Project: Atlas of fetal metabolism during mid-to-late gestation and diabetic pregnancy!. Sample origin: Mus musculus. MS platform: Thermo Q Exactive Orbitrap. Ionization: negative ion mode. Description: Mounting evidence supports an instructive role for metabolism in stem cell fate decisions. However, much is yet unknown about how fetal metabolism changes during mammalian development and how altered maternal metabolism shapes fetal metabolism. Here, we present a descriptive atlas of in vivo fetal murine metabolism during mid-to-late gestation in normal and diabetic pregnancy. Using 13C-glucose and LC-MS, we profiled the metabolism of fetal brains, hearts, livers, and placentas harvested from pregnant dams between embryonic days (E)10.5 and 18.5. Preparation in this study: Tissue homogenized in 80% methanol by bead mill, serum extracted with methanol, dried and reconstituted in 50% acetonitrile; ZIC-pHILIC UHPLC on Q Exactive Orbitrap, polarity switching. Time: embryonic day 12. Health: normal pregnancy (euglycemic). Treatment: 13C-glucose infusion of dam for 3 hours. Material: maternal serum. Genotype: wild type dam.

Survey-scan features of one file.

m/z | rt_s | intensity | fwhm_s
648.6991 | 1032 | 3.1e4 | 21
202.9165 | 1032 | 3.0e4 | 21
150.9578 | 1032 | 2.8e4 | 21
232.9038 | 1032 | 2.7e4 | 25
708.6367 | 1032 | 2.6e4 | 14
642.6915 | 1032 | 2.4e4 | 14
460.7516 | 1032 | 2.3e4 | 14
724.6107 | 1032 | 2.2e4 | 14
124.9642 | 1032 | 2.1e4 | 14
588.6976 | 1032 | 2.0e4 | 14
176.9374 | 1032 | 1.9e4 | 18
604.6710 | 1032 | 1.8e4 | 14
458.7537 | 1036 | 7.0e4 | 14
436.7718 | 1036 | 6.9e4 | 14
414.7639 | 1036 | 6.7e4 | 14
496.7093 | 1036 | 6.1e4 | 14
374.7717 | 1036 | 5.6e4 | 14
580.6911 | 1036 | 5.1e4 | 14
482.7334 | 1036 | 5.0e4 | 18
194.9475 | 1036 | 5.0e4 | 21
602.6733 | 1036 | 4.8e4 | 14
85.0102 | 1036 | 4.1e4 | 25
520.7538 | 1036 | 3.6e4 | 14
566.7156 | 1036 | 2.9e4 | 18
506.7519 | 1036 | 2.5e4 | 21
294.8242 | 1036 | 2.3e4 | 14
121.9652 | 1036 | 2.2e4 | 14
94.9689 | 1039 | 2.0e4 | 28
243.9039 | 1043 | 1.7e4 | 25
456.8329 | 1046 | 7.2e4 | 25
522.8036 | 1046 | 4.2e4 | 25
408.8535 | 1046 | 2.8e4 | 22
227.9298 | 1046 | 2.7e4 | 29
644.7415 | 1046 | 2.0e4 | 18
364.8468 | 1046 | 1.8e4 | 32
94.9545 | 1046 | 1.7e4 | 196
333.8941 | 1046 | 1.5e4 | 18
466.8016 | 1046 | 1.1e4 | 29
416.8403 | 1050 | 1.6e5 | 32
384.8926 | 1050 | 6.7e4 | 22
440.8588 | 1050 | 5.3e4 | 39
196.9828 | 1050 | 4.1e4 | 21
282.9017 | 1050 | 3.5e4 | 60
131.0109 | 1050 | 3.3e4 | 18
506.8298 | 1050 | 3.1e4 | 29
302.9473 | 1050 | 3.0e4 | 18
424.8852 | 1050 | 3.0e4 | 22
262.9551 | 1050 | 3.0e4 | 18
368.9186 | 1050 | 2.6e4 | 18
388.8649 | 1050 | 2.5e4 | 39
101.9792 | 1050 | 2.3e4 | 97
628.7676 | 1050 | 2.0e4 | 22
470.8108 | 1050 | 1.7e4 | 32
399.8651 | 1050 | 1.6e4 | 14
325.1828 | 1050 | 1.5e4 | 248
404.8379 | 1050 | 1.5e4 | 54
562.7963 | 1050 | 1.5e4 | 25
322.8939 | 1050 | 1.5e4 | 18
145.9824 | 1050 | 1.4e4 | 97
612.7939 | 1050 | 1.4e4 | 22
392.8791 | 1050 | 1.2e4 | 25
546.8227 | 1050 | 1.2e4 | 18
212.9567 | 1053 | 1.7e5 | 22
400.8662 | 1053 | 1.4e5 | 47
278.9287 | 1053 | 9.8e4 | 22
318.9210 | 1053 | 9.6e4 | 22
288.8945 | 1053 | 6.5e4 | 40
306.9203 | 1053 | 2.1e4 | 47
348.8727 | 1053 | 2.0e4 | 47
290.9466 | 1053 | 1.8e4 | 14
184.9817 | 1053 | 1.7e4 | 25
490.8051 | 1053 | 1.2e4 | 32
359.8658 | 1053 | 1.2e4 | 129
252.9497 | 1053 | 1.0e4 | 14
294.9023 | 1057 | 2.6e5 | 83
334.8948 | 1057 | 1.9e5 | 65
210.9248 | 1057 | 2.4e4 | 320
372.8914 | 1057 | 2.4e4 | 43
464.8082 | 1057 | 2.2e4 | 40
296.9393 | 1057 | 2.1e4 | 22
280.8812 | 1057 | 1.9e4 | 68
250.9176 | 1057 | 1.7e4 | 93
394.8581 | 1057 | 1.6e4 | 65
327.9836 | 1057 | 1.5e4 | 111
174.9165 | 1057 | 1.5e4 | 323
500.8220 | 1057 | 1.4e4 | 47
308.8812 | 1057 | 1.4e4 | 32
347.8838 | 1057 | 1.4e4 | 29
328.8872 | 1057 | 1.2e4 | 50
346.8526 | 1057 | 1.2e4 | 76
82.9731 | 1057 | 1.1e4 | 50
437.8233 | 1061 | 2.3e4 | 54
384.8414 | 1061 | 2.0e4 | 43
240.8886 | 1061 | 2.0e4 | 104
396.8499 | 1061 | 1.6e4 | 50
372.8765 | 1061 | 1.4e4 | 47
117.9271 | 1061 | 1.4e4 | 265
375.8668 | 1061 | 1.3e4 | 22
421.8485 | 1061 | 1.3e4 | 72
358.8461 | 1061 | 1.3e4 | 234
